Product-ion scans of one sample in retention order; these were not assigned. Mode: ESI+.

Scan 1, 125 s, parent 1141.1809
Mass, RA [%]
118.0652, 3
144.0812, 2
146.0598, 15
153.0183, 3
159.0915, 2
188.0703, 100
205.0968, 34
255.0496, 1
277.0341, 3
345.0232, 10

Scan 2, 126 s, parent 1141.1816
Mass, RA [%]
118.0653, 3
144.0806, 2
146.0599, 14
153.0181, 4
159.0912, 2
188.0703, 100
205.0968, 32
255.0496, 1
277.0339, 3
345.0235, 11

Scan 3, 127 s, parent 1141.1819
Mass, RA [%]
118.0650, 3
144.0808, 2
146.0599, 15
153.0182, 3
159.0915, 2
188.0703, 100
205.0969, 35
255.0489, 1
277.0333, 3
345.0237, 11

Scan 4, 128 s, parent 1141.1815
Mass, RA [%]
118.0654, 2
132.0808, 2
146.0600, 14
153.0182, 4
159.0915, 3
188.0703, 100
205.0967, 33
277.0342, 4
345.0230, 11
746.8852, 2

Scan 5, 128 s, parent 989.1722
Mass, RA [%]
146.0598, 11
188.0702, 100
205.0968, 37
407.7929, 2
527.9944, 2
886.5991, 2

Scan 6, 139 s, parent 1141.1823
Mass, RA [%]
118.0650, 4
146.0597, 15
153.0183, 3
159.0917, 3
185.8701, 3
188.0704, 100
205.0968, 35
277.0343, 4
345.0235, 11
747.1295, 4

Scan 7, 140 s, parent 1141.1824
Mass, RA [%]
132.0803, 2
146.0600, 15
153.0180, 5
188.0703, 100
205.0966, 30
277.0332, 4
345.0241, 9
524.5336, 2
678.3651, 2
957.6119, 2

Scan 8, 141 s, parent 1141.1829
Mass, RA [%]
118.0656, 3
146.0597, 11
153.0179, 3
188.0703, 100
205.0966, 31
277.0338, 5
345.0250, 10
747.1567, 3
815.8920, 2
1063.9607, 2

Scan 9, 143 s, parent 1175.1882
Mass, RA [%]
103.0131, 2
118.0650, 6
142.1030, 3
146.0601, 14
188.0704, 100
205.0968, 39
222.9791, 3
277.0337, 6
297.0072, 3
531.0371, 4

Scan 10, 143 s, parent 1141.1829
Mass, RA [%]
146.0598, 12
153.0178, 3
188.0703, 100
205.0971, 35
277.0333, 4
337.1808, 4
337.2145, 4
345.0240, 9
745.7089, 5
1073.8138, 3

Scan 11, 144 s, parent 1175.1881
Mass, RA [%]
146.0593, 17
188.0702, 100
205.0968, 33
277.0335, 7
337.1251, 7
337.1618, 6
507.0507, 4
745.7162, 7
1164.9532, 4
1169.7953, 5

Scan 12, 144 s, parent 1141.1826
Mass, RA [%]
118.0650, 4
144.0801, 2
146.0597, 13
153.0176, 4
188.0702, 100
205.0964, 35
277.0336, 4
345.0223, 10
650.6609, 2
1086.8397, 2

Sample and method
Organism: Medinilla magnifica
MS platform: Orbitrap Fusion
Study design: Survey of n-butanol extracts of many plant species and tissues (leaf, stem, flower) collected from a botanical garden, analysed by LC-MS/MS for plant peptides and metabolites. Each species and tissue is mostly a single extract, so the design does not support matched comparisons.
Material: stem
Setting: botanical garden, adult live plants
Project: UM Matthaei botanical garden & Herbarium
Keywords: Plant peptides
